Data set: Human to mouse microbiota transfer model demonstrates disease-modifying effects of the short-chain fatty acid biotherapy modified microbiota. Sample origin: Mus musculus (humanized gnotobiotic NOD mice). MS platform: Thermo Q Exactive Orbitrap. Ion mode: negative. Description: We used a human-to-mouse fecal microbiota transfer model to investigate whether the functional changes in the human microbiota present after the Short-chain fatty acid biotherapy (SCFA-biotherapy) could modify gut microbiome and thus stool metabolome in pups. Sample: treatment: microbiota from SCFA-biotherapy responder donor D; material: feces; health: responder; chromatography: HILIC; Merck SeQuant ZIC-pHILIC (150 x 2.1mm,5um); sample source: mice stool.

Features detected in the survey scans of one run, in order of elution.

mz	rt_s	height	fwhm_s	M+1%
203.1036	935	6.2e5	17	-
366.0496	935	5.8e5	22	-
365.1560	935	4.2e5	23	-
176.0562	935	3.9e5	20	-
361.1242	935	3.4e5	15	-
434.2135	935	2.9e5	25	-
182.0127	936	2.7e6	15	7
275.1247	936	3.5e5	17	-
286.1048	937	3.1e5	16	-
117.0102	938	1.4e6	13	-
236.0773	938	1.1e6	20	16
171.0410	938	7.6e5	15	-
273.1451	938	5.8e5	31	-
279.1073	938	3.9e5	13	-
195.0409	939	2.6e6	15	-
285.1203	939	1.7e6	18	14
99.0086	939	1.5e6	17	-
260.1249	939	3.8e5	14	-
432.1738	940	1.0e6	53	-
471.0850	940	5.6e5	18	-
495.1692	940	4.9e5	27	-
450.1993	940	3.8e5	15	-
178.0720	940	3.2e5	21	-
139.0011	940	6.9e5	16	-
117.0278	941	1.6e6	13	-
167.0348	941	1.2e6	18	11
207.0157	941	9.6e5	15	-
117.0124	941	8.9e5	5	17
317.1469	941	8.1e5	15	16
295.0839	941	7.2e5	15	-
222.0772	941	5.8e5	15	22
148.0614	941	5.7e5	16	-
229.0827	941	5.6e5	15	-
223.0451	941	4.1e5	33	-
203.0672	942	1.4e6	19	-
154.9751	942	1.2e6	16	-
346.0554	942	1.2e6	14	-
359.1651	942	6.8e5	16	-
443.1777	942	5.8e5	26	-
389.1249	942	4.0e5	10	-
117.0358	943	4.3e5	5	-
90.9712	944	1.3e6	5	-
251.0560	944	7.7e5	18	-
204.0511	944	6.9e5	15	-
448.1123	944	3.8e5	17	-
313.7213	946	3.2e5	19	-
111.0086	947	1.9e6	14	6
233.0777	947	1.9e6	30	-
117.0041	947	8.0e5	13	-
210.0517	947	7.2e5	15	-
343.0892	947	5.6e5	16	-
365.0988	947	3.7e5	15	-
271.0458	948	2.2e6	16	16
471.5866	948	3.2e5	18	-
277.0692	948	3.0e5	16	-
154.0509	949	9.4e5	15	-
194.9905	949	4.7e5	13	-
322.1143	949	4.7e5	22	-
266.0884	949	4.3e5	14	-
223.0280	950	2.2e6	16	-
210.9917	950	2.1e6	14	7
241.0928	950	2.1e6	16	-
305.0877	950	1.6e6	16	-
90.9712	950	1.4e6	6	-
468.1502	950	1.1e6	29	-
210.9649	950	9.2e5	15	-
154.9984	950	9.0e5	15	-
369.1661	950	6.0e5	15	29
328.0165	950	3.0e5	14	-
204.9810	950	3.3e5	59	-
163.0399	951	7.8e5	16	-
230.0668	951	7.3e5	16	-
181.0505	951	5.9e5	18	-
470.1483	951	5.2e5	32	-
196.0703	951	4.5e5	16	-
286.0679	952	2.4e6	14	-
134.0471	952	6.3e5	20	-
232.0458	952	4.2e5	18	-
322.0776	952	4.1e5	21	-
390.1145	952	3.6e5	16	-
296.0885	953	9.0e5	28	-
212.0442	953	8.3e5	14	-
241.0023	953	4.3e5	27	-
374.1317	954	4.9e5	27	-
263.0767	954	3.0e5	27	-
166.0145	955	1.4e6	15	-
315.1311	955	1.2e6	18	-
122.0246	955	6.5e5	16	-
321.1308	955	5.8e5	31	-
244.1414	955	3.7e5	22	-
301.1034	956	1.2e6	28	15
181.0141	956	8.9e5	19	-
218.0126	958	1.3e6	16	-
293.1355	958	5.2e5	17	-
228.0625	959	3.3e5	27	-
271.1045	960	1.9e6	19	14
313.1401	960	7.9e5	27	-
108.0423	960	3.1e5	14	-
299.1360	961	2.2e6	17	-
255.0720	961	3.1e5	18	-
90.9712	961	1.3e6	21	-
160.0251	963	7.6e5	18	-
282.0647	963	7.1e5	18	-
339.1082	963	6.2e5	14	-
300.1397	963	3.1e5	15	-
216.1351	964	9.3e5	17	11
116.0174	964	5.3e5	17	-
231.1348	964	3.2e5	16	-
291.0721	965	1.6e6	16	-
305.0808	965	1.2e6	12	-
265.0565	965	8.8e5	13	-
246.0730	965	5.4e5	21	-
128.0174	965	4.0e5	16	-
264.1482	965	3.3e5	18	-
171.0298	965	3.1e5	18	-
237.0072	965	3.0e5	22	-
286.0601	966	9.4e5	20	-
259.0456	966	7.2e5	28	-
424.1355	966	5.6e5	15	20
267.0507	966	5.3e5	15	-
375.1524	966	3.2e5	16	-
232.0284	967	2.3e6	17	12
303.0945	967	7.6e5	15	-
281.1254	967	7.2e5	13	15
293.0453	967	4.2e5	17	-
317.1467	967	3.3e5	20	-
268.0857	968	8.1e5	15	28
273.0614	969	7.1e5	17	-
255.0508	969	4.6e5	16	-
258.0614	969	2.9e5	22	-
297.0614	970	1.4e6	17	15
349.1613	970	1.1e6	41	-
240.0512	970	5.3e5	14	-
289.1400	970	4.3e5	22	-
259.0235	970	2.9e5	20	-
321.0873	971	7.7e5	17	-
259.1296	971	3.2e5	15	-
333.0590	972	7.0e5	13	-
219.0620	972	3.7e5	24	-
301.1170	973	3.0e5	17	-
379.0638	973	3.0e5	36	-
132.0665	974	2.4e6	14	7
333.1495	974	4.4e5	17	-
90.9712	975	1.3e6	7	-
140.0118	975	3.3e5	26	-
182.9699	976	6.1e5	15	-
286.0783	976	3.0e5	37	-
101.0243	977	2.1e6	17	5
167.9971	977	1.9e6	14	-
227.0230	977	9.9e5	16	-
370.1016	977	3.8e5	17	19
332.1461	978	3.0e6	19	-
403.2196	978	4.8e5	13	-
359.0614	978	3.7e5	16	-
307.1144	978	3.6e5	19	-
343.0892	979	9.6e5	16	14
146.0175	979	8.0e5	17	-
202.0357	979	3.2e5	14	-
398.1315	980	5.4e5	16	20
205.9529	980	3.6e5	13	-
433.1810	981	6.9e5	32	-
102.9899	981	6.5e5	6	-
103.0133	981	6.2e5	11	-
102.9959	981	5.4e5	7	-
103.0152	983	8.0e5	15	-
247.0304	983	3.8e5	13	-
405.1253	983	3.3e5	18	-
103.0107	984	6.4e5	18	-
130.5246	984	4.7e5	16	-
306.0825	984	4.5e5	28	-
345.0937	984	3.4e5	19	-
232.1301	984	3.1e5	14	-
410.1198	984	3.0e5	19	-
90.9712	984	1.3e6	17	-
437.1409	984	6.8e5	31	-
381.2140	985	9.1e5	19	-
200.9417	985	7.1e5	97	-
300.0125	985	5.9e5	16	-
230.0304	985	5.8e5	17	-
315.1309	986	8.9e5	19	15
332.1111	986	6.4e5	27	-
260.0343	987	1.4e6	17	-
325.0922	987	5.6e5	17	-
293.0992	987	4.3e5	28	-
263.0601	987	3.6e5	17	-
301.1031	987	3.4e5	19	-
140.9595	987	3.3e5	16	-
178.0719	988	2.3e6	17	7
103.0092	988	7.0e5	16	-
323.1457	989	2.6e6	27	14
298.0808	989	1.1e6	13	11
327.0829	990	1.3e6	15	19
421.0982	990	3.0e5	11	-
276.0721	991	1.6e6	23	10
322.0776	991	8.2e5	18	-
103.0177	991	3.9e5	7	-
389.1670	991	3.4e5	26	-
189.0038	991	2.9e5	16	-
118.9575	993	1.8e6	72	-
389.1319	993	8.1e5	31	-
270.0732	993	4.7e5	15	-
131.0348	994	4.3e5	23	-
295.1296	994	3.9e5	15	-
97.9837	994	3.3e5	53	-
175.0246	995	2.4e6	18	8
203.0672	995	2.1e6	16	10
367.1981	995	1.7e6	16	20
261.1454	995	1.2e6	17	-
241.0231	995	4.0e5	17	-
156.9134	995	3.6e5	50	-
405.1538	995	3.3e5	14	27
140.9787	995	2.9e5	61	-
364.1723	995	5.5e5	27	-
161.0090	995	3.4e5	14	-
172.9169	996	1.7e6	87	-
204.9131	996	4.3e5	84	-
360.1160	996	3.9e5	12	-
353.0718	997	8.4e5	24	17
187.0246	997	4.3e5	14	-
398.8172	997	4.0e5	35	-
222.8848	997	3.8e5	54	-
202.1195	997	3.7e5	17	-
274.1046	997	3.0e5	17	-
274.1407	998	6.1e5	18	-
154.9153	999	2.2e6	52	-
138.9414	999	1.3e6	94	-
216.9156	999	1.2e6	49	-
177.9312	999	4.7e5	43	-
320.8440	999	3.9e5	46	-
374.7725	999	3.0e5	34	-
220.8870	1000	2.5e6	58	3
260.9054	1000	1.7e6	52	-
162.9474	1000	1.4e6	70	-
338.8155	1000	3.4e5	33	-
358.7989	1000	3.2e5	38	-
243.0507	1000	2.9e5	16	-
238.8589	1001	1.3e6	39	-
182.9311	1001	1.3e6	89	-
298.8614	1001	1.1e6	38	-
276.8535	1001	5.9e5	46	-
141.9735	1001	5.8e5	57	-
90.9712	1002	1.2e6	10	-
513.3286	1002	6.8e5	93	-
200.9030	1002	6.5e5	49	-
347.1094	1002	6.4e5	21	-
292.8274	1002	4.6e5	37	-
280.0128	1002	4.6e5	13	-
316.0789	1002	4.1e5	14	-
156.9389	1002	3.4e5	53	-
163.0247	1002	3.2e5	21	-
170.9698	1002	3.0e5	12	-
336.8180	1003	1.0e6	36	-
436.7732	1003	3.5e5	34	-
133.0036	1003	2.9e5	12	-
469.2031	1004	3.7e5	23	-
331.1261	1005	3.6e5	18	-
254.8611	1007	5.7e5	56	-
677.4958	1007	4.4e5	54	-
193.0352	1007	2.0e6	29	-
218.1228	1007	8.0e5	14	-
161.9523	1007	4.9e5	59	-
348.1048	1008	4.8e5	17	-
273.0615	1010	1.5e6	15	13
432.1372	1010	5.2e5	22	25
117.9628	1010	3.2e5	60	-
282.8875	1010	2.9e5	49	-
255.0751	1011	1.6e6	15	12
715.4713	1011	3.0e5	74	-
246.1291	1011	2.9e5	15	-
90.9712	1012	1.2e6	10	-
345.2140	1012	9.0e5	16	21
283.0812	1012	5.4e5	13	-
194.9967	1012	3.9e5	14	-
394.1835	1012	3.6e5	23	-
739.4962	1012	3.2e5	70	-
356.0503	1013	5.5e5	16	-
158.5434	1013	4.6e5	19	-
245.1253	1014	2.6e6	14	-
318.0941	1014	2.5e6	17	15
279.0140	1016	6.9e5	18	-
487.3052	1017	1.6e6	178	-
451.3284	1017	1.3e6	60	29
189.0515	1017	1.0e6	16	-
241.0023	1017	1.0e6	16	-
713.4733	1017	7.4e5	81	39
306.1128	1018	6.2e5	15	-
217.0353	1018	4.8e5	20	-
289.1518	1019	1.4e6	15	-
503.1611	1019	1.3e6	47	-
253.0386	1019	9.5e5	16	-
275.0883	1019	6.2e5	16	-
488.3084	1019	4.9e5	174	-
360.1349	1019	3.1e5	16	-
247.1298	1020	1.6e6	28	13
285.0857	1020	3.2e5	25	-
307.0716	1021	9.3e5	18	-
335.0916	1022	3.8e5	15	-
740.4939	1023	4.5e5	120	-
393.0581	1024	2.2e6	15	21
377.0850	1024	1.0e6	16	-
277.1402	1024	6.5e5	27	16
493.0139	1024	5.5e5	15	21
343.0890	1024	4.1e5	15	-
397.2090	1025	6.1e5	15	-
317.0848	1025	5.9e5	5	-
711.2114	1025	4.1e5	10	-
635.2998	1026	2.4e6	11	32
299.1359	1026	7.5e5	15	-
455.0581	1026	7.4e5	15	-
233.1139	1026	4.7e5	13	-
336.9845	1026	4.4e5	12	-
90.9712	1027	1.4e6	15	-
450.2092	1027	1.1e6	20	-
673.2556	1027	9.3e5	12	38
665.2139	1027	7.8e5	43	-
579.2269	1027	7.4e5	10	22
345.1527	1027	4.3e5	10	-
243.0620	1028	2.4e6	15	10
299.0287	1028	1.8e6	14	11
130.0326	1028	7.8e5	15	-
351.0385	1028	3.4e5	32	-
489.3024	1028	6.0e5	166	-
259.0228	1028	5.5e5	13	-
283.0549	1028	4.9e5	11	-
390.1461	1028	3.9e5	17	-
477.0396	1028	3.3e5	14	-
317.1969	1029	4.6e5	17	-
375.1154	1030	1.5e6	21	-
291.1559	1030	6.6e5	14	17
317.0840	1030	4.5e5	6	-
331.1986	1030	3.2e5	18	-
438.1253	1031	4.8e5	26	-
515.1242	1031	3.8e5	31	-
322.0776	1032	1.2e6	16	17
336.0938	1032	3.4e5	27	-
400.1466	1033	8.9e5	17	18
333.1416	1033	3.3e5	13	-
325.1072	1034	1.9e6	16	-
90.9717	1035	1.3e6	6	-
304.0784	1036	9.3e5	16	7
348.1049	1037	9.8e5	14	19
451.1910	1037	6.9e5	27	23
175.0358	1039	6.5e5	14	-
260.0775	1039	3.9e5	17	-
132.0300	1039	3.3e5	15	-
189.0879	1039	3.1e5	26	-
423.1987	1040	4.0e5	18	-
345.1087	1040	3.1e5	14	-
185.0090	1042	1.4e6	16	8
247.0570	1042	5.8e5	16	-
276.0723	1042	3.8e5	18	-
226.0356	1043	5.2e5	15	13
275.1362	1044	8.2e5	14	11
398.1921	1045	5.8e5	16	-
420.1554	1046	2.6e6	29	-
307.0601	1046	4.5e5	17	10
251.1400	1046	4.5e5	23	15
361.1006	1046	3.7e5	22	-
276.1200	1047	5.2e5	15	12
318.0945	1048	4.2e5	19	-
182.9967	1048	3.7e5	15	-
351.0978	1048	3.2e5	20	-
411.1078	1048	3.1e5	17	22
381.1082	1051	3.0e6	18	14
421.1586	1051	4.9e5	29	-
479.1989	1051	8.6e5	26	-
96.9696	1051	7.7e5	84	-
190.0507	1051	4.8e5	19	14
278.0450	1051	4.7e5	15	-
341.1087	1052	1.0e6	18	15
198.0406	1053	3.3e5	24	-
268.0575	1055	4.0e5	17	-
275.0885	1056	1.1e6	16	12
371.2182	1057	6.1e5	134	-
261.1455	1058	5.7e5	35	15
188.0200	1058	5.2e5	13	-
261.0727	1059	1.2e6	20	13
241.0593	1059	8.6e5	13	9
436.1934	1059	4.5e5	19	-
548.1726	1059	2.9e5	17	26
456.1356	1060	7.2e5	19	16
243.0623	1061	2.9e5	15	-
319.1622	1062	1.3e6	14	17
225.0855	1062	1.1e6	12	10
331.0784	1062	6.2e5	16	16
233.1141	1063	1.6e6	15	9
213.0073	1063	1.1e6	21	-
251.0229	1063	5.0e5	13	-
258.0617	1063	3.4e5	25	-
323.1458	1064	4.1e5	53	-
305.0335	1065	2.2e6	16	-
372.1046	1065	9.8e5	16	-
422.1779	1067	4.3e5	23	-
283.0934	1068	3.0e5	17	-
241.0119	1069	1.6e6	23	7
454.2052	1070	2.1e6	22	-
205.0352	1070	5.5e5	15	-
260.1250	1071	5.3e5	16	-
377.1675	1072	4.4e5	17	-
246.0618	1073	1.6e6	16	7
